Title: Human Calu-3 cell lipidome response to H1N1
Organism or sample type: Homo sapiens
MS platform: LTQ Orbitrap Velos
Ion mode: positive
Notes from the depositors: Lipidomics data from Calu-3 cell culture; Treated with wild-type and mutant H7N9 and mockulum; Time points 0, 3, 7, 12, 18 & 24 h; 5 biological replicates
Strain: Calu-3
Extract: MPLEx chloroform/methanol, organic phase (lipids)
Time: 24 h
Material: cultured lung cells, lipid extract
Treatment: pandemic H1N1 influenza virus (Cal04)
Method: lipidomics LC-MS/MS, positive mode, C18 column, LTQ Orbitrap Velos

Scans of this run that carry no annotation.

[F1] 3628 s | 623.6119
moz <- c(283.2186, 293.1850, 300.3151, 337.3194, 339.4053, 340.3436, 364.1053, 395.3795, 398.2568, 435.3157, 436.3323, 531.5940, 564.2441, 565.5975, 567.3804, 588.3153, 597.2877, 605.6804)
height <- c(4, 4, 5, 7, 8, 7, 2, 6, 6, 4, 3, 5, 2, 10, 20, 3, 4, 100)

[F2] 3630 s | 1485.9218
moz <- c(718.6570, 723.6975, 742.7047, 743.7667, 744.7184, 766.6875, 768.3611, 780.7058, 782.6445, 803.3964, 951.7981, 969.7562, 997.6628, 1286.2505, 1429.7548, 1439.0143, 1443.3480, 1468.2661)
height <- c(55, 45, 65, 39, 37, 62, 100, 45, 51, 36, 32, 29, 32, 45, 66, 30, 31, 31)

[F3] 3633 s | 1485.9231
moz <- c(392.3850, 742.5822, 756.5724, 763.7211, 765.6902, 769.6924, 780.6471, 781.5501, 864.8585, 956.8817, 1032.1266, 1242.1815, 1324.0649, 1402.1827, 1425.5033, 1426.2555, 1468.3287, 1483.4763)
height <- c(82, 58, 42, 43, 45, 51, 100, 69, 41, 40, 40, 39, 54, 74, 44, 46, 41, 93)

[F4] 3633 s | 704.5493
moz <- c(184.0591, 197.0715, 295.2079, 369.2665, 380.2260, 388.7664, 392.3543, 510.4253, 588.3377, 594.8749, 602.6688, 607.4428, 626.9362, 643.7896, 644.6102, 676.0881, 685.7231, 686.8698)
height <- c(35, 21, 24, 44, 22, 20, 100, 51, 38, 35, 25, 38, 38, 51, 32, 30, 44, 31)

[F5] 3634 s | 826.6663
moz <- c(184.0734, 185.0057, 186.1598, 532.1341, 535.6678, 641.8214, 643.6741, 659.6591, 680.7458, 682.8923, 685.6195, 725.7225, 760.5212, 767.5859, 768.9430, 783.6124, 807.8792, 808.7399)
height <- c(100, 17, 4, 3, 3, 25, 4, 3, 3, 4, 8, 4, 3, 72, 4, 5, 3, 8)

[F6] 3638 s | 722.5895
moz <- c(184.0713, 185.0748, 186.0756, 722.5892)
height <- c(100, 25, 10, 3)

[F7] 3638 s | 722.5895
moz <- c(175.1591, 183.9977, 185.1164, 296.1383, 366.4056, 437.2926, 438.4651, 497.3493, 539.7526, 566.3250, 577.6064, 586.1977, 597.6551, 599.5973, 624.4386, 626.7388, 679.4651, 703.9032)
height <- c(8, 100, 40, 7, 8, 6, 11, 6, 6, 4, 38, 4, 14, 33, 15, 6, 25, 6)

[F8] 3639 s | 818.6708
moz <- c(184.0341, 193.0763, 274.3349, 371.2346, 383.9485, 469.9335, 472.5223, 494.1975, 507.5741, 534.4152, 540.7787, 550.3168, 677.6284, 758.5570, 759.6005, 775.5714, 776.7286, 786.9293)
height <- c(31, 7, 5, 40, 9, 5, 6, 10, 8, 6, 8, 6, 9, 6, 100, 25, 6, 5)

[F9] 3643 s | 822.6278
moz <- c(183.9790, 508.4245, 554.3868, 681.7189, 763.6161)
height <- c(100, 4, 8, 7, 10)

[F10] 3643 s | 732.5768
moz <- c(184.0711, 339.2854, 340.2885, 341.2922, 364.2573, 365.2601, 367.3164, 368.3198, 369.3230)
height <- c(100, 3, 5, 3, 3, 4, 11, 20, 14)

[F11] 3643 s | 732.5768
moz <- c(183.9981, 357.0579, 364.3490, 365.3907, 366.1416, 392.9015, 394.4417, 476.5609, 525.6816, 545.0356, 570.4139, 577.8105, 613.7102, 617.3721, 634.5963, 635.3937, 673.8031, 713.7089)
height <- c(100, 8, 9, 18, 7, 21, 12, 14, 10, 9, 8, 8, 7, 8, 12, 15, 8, 67)

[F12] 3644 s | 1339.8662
moz <- c(561.1393, 570.4828, 633.7628, 724.3712, 726.6625, 743.8619, 772.7701, 773.8650, 786.7910, 926.0278, 956.8041, 972.0466, 1049.6549, 1136.8507, 1188.6963, 1224.1562, 1282.1241, 1322.1422)
height <- c(23, 19, 16, 19, 16, 16, 21, 29, 16, 18, 32, 33, 14, 21, 19, 17, 18, 100)

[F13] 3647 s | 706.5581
moz <- c(184.0710, 313.2699, 314.2733, 315.2763)
height <- c(100, 11, 14, 10)

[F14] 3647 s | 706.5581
moz <- c(180.1548, 184.1328, 223.0589, 251.7698, 356.8642, 388.4355, 419.2581, 432.9434, 514.4141, 522.4789, 543.3882, 559.8779, 608.0800, 664.6307, 670.5560, 688.4742, 691.7560, 697.2539)
height <- c(12, 100, 18, 20, 8, 10, 14, 10, 11, 11, 25, 14, 13, 31, 25, 50, 11, 27)

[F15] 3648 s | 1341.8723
moz <- c(555.1367, 563.3481, 698.4241, 722.6403, 759.1226, 823.9828, 914.7061, 945.2625, 958.7738, 976.9506, 1209.5900, 1213.4530, 1230.4115, 1255.3295, 1258.7699, 1323.0475, 1324.0806, 1339.1215)
height <- c(17, 13, 12, 16, 35, 15, 12, 23, 34, 22, 12, 19, 14, 33, 12, 19, 100, 13)

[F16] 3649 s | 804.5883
moz <- c(164.0067, 184.0710, 185.0745, 186.0753, 322.3428, 385.2691, 420.3182, 761.5261)
height <- c(3, 100, 19, 7, 3, 44, 10, 4)

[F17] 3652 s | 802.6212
moz <- c(184.0569, 390.4650, 414.3871, 496.4327, 509.4237, 520.6630, 639.7657, 661.6599, 679.7506, 748.6946, 759.6288, 784.7670, 802.6124)
height <- c(100, 2, 10, 4, 3, 3, 3, 8, 2, 2, 71, 7, 7)

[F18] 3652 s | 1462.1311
moz <- c(364.1911, 365.3818, 367.3958, 392.3622, 393.3828, 589.6793, 590.6764, 591.6665, 712.6939, 713.6135, 730.6812, 731.6530, 732.7244, 953.9418, 954.8724, 980.9136, 981.9204, 982.8571)
height <- c(18, 10, 9, 33, 16, 13, 19, 8, 4, 6, 69, 100, 53, 7, 15, 6, 13, 20)

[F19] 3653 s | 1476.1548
moz <- c(605.6174, 631.8569, 704.6721, 718.7755, 730.6685, 732.2557, 744.7061, 746.6335, 747.2452, 770.7153, 772.8145, 786.8580, 955.2969, 955.9191, 956.6887, 996.9436, 1208.5603, 1360.2467)
height <- c(100, 12, 20, 14, 27, 6, 13, 64, 8, 6, 11, 7, 8, 14, 5, 7, 5, 10)

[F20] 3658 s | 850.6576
moz <- c(184.0213, 185.1131, 474.4405, 508.3916, 553.4933, 555.5110, 580.0460, 662.4583, 667.5898, 709.7052, 747.8379, 763.5243, 791.4971, 792.2672)
height <- c(100, 7, 3, 4, 3, 4, 2, 2, 4, 3, 2, 3, 30, 6)

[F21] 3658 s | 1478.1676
moz <- c(605.6340, 607.5500, 705.7078, 706.5688, 718.6291, 720.7133, 730.6768, 731.6444, 732.6078, 734.9744, 746.5749, 748.5812, 758.7255, 760.7187, 772.7696, 773.7282, 889.4215, 1387.0002)
height <- c(37, 23, 25, 100, 29, 38, 22, 35, 97, 32, 44, 23, 35, 25, 95, 27, 29, 41)

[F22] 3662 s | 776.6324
moz <- c(124.9985, 184.0712, 185.0748, 186.0754)
height <- c(3, 100, 22, 12)

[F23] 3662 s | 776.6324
moz <- c(183.9931, 185.0220, 185.9932, 392.3373, 507.3926, 591.7283, 652.7339, 733.4941, 758.6926)
height <- c(100, 30, 15, 3, 2, 5, 6, 7, 2)

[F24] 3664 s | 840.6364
moz <- c(184.0292, 196.0138, 381.8797, 394.9240, 437.9304, 476.5007, 518.0193, 543.1741, 556.5519, 558.2130, 563.6806, 572.6204, 657.6923, 753.6095, 780.7137, 781.6453, 822.8282, 830.2499)
height <- c(100, 4, 2, 3, 3, 2, 11, 2, 3, 4, 3, 3, 5, 6, 10, 4, 6, 3)

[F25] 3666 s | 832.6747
moz <- c(184.0126, 282.8628, 387.4643, 390.3206, 418.4680, 446.2676, 447.4293, 448.4505, 492.4882, 647.6455, 691.7324, 745.4375, 746.5359, 773.6511, 774.6110, 798.8137, 814.6633, 824.3019)
height <- c(95, 16, 23, 34, 16, 17, 69, 47, 21, 31, 65, 17, 23, 100, 23, 23, 53, 19)

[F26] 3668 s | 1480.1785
moz <- c(706.6022, 720.6384, 732.8118, 734.7769, 735.8044, 746.5109, 747.5477, 748.6326, 749.8011, 750.7311, 760.6683, 761.6768, 762.7260, 773.7005, 774.6622, 788.4943, 944.3811, 1420.9788)
height <- c(25, 93, 36, 99, 25, 65, 14, 100, 21, 37, 63, 16, 19, 15, 17, 14, 15, 48)

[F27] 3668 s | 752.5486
moz <- c(95.0845, 109.1000, 120.9648, 121.0998, 135.1152, 145.9961, 164.0064, 184.0711, 185.0747, 186.0753, 187.0790, 307.2957, 361.2699, 414.2690, 441.2320, 589.5477, 611.5304, 709.5057)
height <- c(4, 3, 22, 4, 3, 4, 31, 100, 37, 30, 5, 15, 4, 3, 10, 9, 9, 23)

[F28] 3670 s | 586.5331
moz <- c(128.9587, 175.9759, 177.0375, 191.8765, 229.1497, 264.3126, 292.3537, 355.0180, 360.7234, 364.4446, 366.2348, 400.2166, 403.3517, 549.7147, 551.5397, 554.7666, 557.3035, 568.5816)
height <- c(35, 50, 37, 65, 75, 46, 86, 74, 51, 36, 45, 80, 40, 88, 94, 100, 44, 51)

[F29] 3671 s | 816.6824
moz <- c(124.9983, 184.0710, 185.0746, 186.0752)
height <- c(2, 100, 24, 13)

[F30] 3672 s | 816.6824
moz <- c(184.0094, 184.9783, 185.9692, 631.6986, 757.6520, 773.5570, 798.7103)
height <- c(100, 27, 18, 7, 9, 3, 23)
